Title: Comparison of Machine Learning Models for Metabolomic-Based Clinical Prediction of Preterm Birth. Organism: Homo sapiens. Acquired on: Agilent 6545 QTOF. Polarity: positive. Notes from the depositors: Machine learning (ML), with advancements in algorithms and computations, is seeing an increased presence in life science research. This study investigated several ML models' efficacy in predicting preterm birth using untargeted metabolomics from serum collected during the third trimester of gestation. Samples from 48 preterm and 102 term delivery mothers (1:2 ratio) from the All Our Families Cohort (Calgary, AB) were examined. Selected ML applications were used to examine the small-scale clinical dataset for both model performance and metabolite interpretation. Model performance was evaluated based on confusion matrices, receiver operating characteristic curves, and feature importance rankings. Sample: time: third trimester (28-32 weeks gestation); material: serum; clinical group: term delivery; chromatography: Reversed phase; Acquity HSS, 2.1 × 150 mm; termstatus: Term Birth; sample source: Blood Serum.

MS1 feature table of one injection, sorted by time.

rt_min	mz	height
10.57	214.917	3.2e2
10.57	140.995	3.0e2
10.57	112.018	2.7e2
10.58	397.197	6.0e2
10.58	220.934	2.9e2
10.59	537.338	2.5e2
10.60	92.006	5.2e2
10.60	593.381	3.3e2
10.61	68.994	4.3e2
10.61	380.245	3.9e2
10.62	493.311	3.2e2
10.62	592.378	1.3e3
10.62	472.827	7.6e2
10.62	145.955	3.0e2
10.63	361.234	3.7e2
10.63	317.208	4.4e2
10.64	475.806	1.2e3
10.64	399.198	5.4e2
10.64	589.900	4.5e2
10.64	449.286	4.3e2
10.64	236.164	6.5e2
10.65	259.064	4.9e2
10.65	184.003	3.8e2
10.66	199.093	1.4e3
10.66	399.249	1.0e3
10.66	299.161	4.7e2
10.66	161.096	4.5e2
10.66	154.966	2.9e2
10.66	262.143	1.2e3
10.67	464.313	5.5e2
10.67	476.308	4.2e2
10.67	473.328	3.3e2
10.69	571.368	3.4e2
10.69	283.224	6.4e2
10.69	694.477	3.3e2
10.69	140.995	2.9e2
10.69	117.960	2.7e2
10.71	64.016	4.1e2
10.71	687.438	3.3e2
10.71	415.301	4.7e2
10.72	371.275	7.8e2
10.72	567.887	4.7e2
10.72	85.941	3.1e2
10.72	693.474	9.4e2
10.72	570.867	7.9e2
10.72	184.886	2.7e2
10.73	160.949	3.7e2
10.73	412.319	3.2e2
10.73	442.300	2.7e2
10.74	570.365	1.4e3
10.74	450.814	5.3e2
10.74	110.008	3.1e2
10.75	327.249	8.6e2
10.75	568.389	3.5e2
10.75	503.354	2.5e2
10.76	231.907	2.3e2
10.77	397.197	6.1e2
10.77	883.594	3.3e2
10.78	665.425	5.5e2
10.78	453.793	9.4e2
10.78	226.951	3.5e2
10.79	335.124	1.5e3
10.79	68.994	3.0e2
10.79	665.927	3.6e2
10.79	546.376	3.4e2
10.80	412.319	2.7e2
10.81	140.995	3.2e2
10.81	367.187	1.3e3
10.82	548.853	1.1e3
10.82	114.956	3.8e2
10.82	545.874	5.7e2
10.83	214.917	3.3e2
10.83	112.018	3.2e2
10.83	225.911	2.3e2
10.84	124.964	8.7e2
10.84	78.999	3.8e2
10.84	186.956	3.0e2
10.85	438.287	6.1e2
10.85	145.984	2.6e2
10.85	126.964	4.0e2
10.86	649.448	6.1e2
10.88	145.955	4.5e2
10.88	85.941	4.2e2
10.88	428.801	3.7e2
10.88	101.071	4.5e2
10.89	438.788	2.8e2
10.90	431.279	1.2e3
10.90	839.567	4.6e2
10.90	141.958	2.6e2
10.90	523.861	4.8e2
10.91	92.503	6.7e2
10.91	643.913	4.0e2
10.91	495.291	3.3e2
10.91	314.304	3.2e2
10.92	527.342	3.9e2
10.92	225.911	3.1e2
10.93	339.156	7.1e2
10.93	349.176	4.1e2
10.93	324.216	1.1e3
10.93	515.346	2.7e2
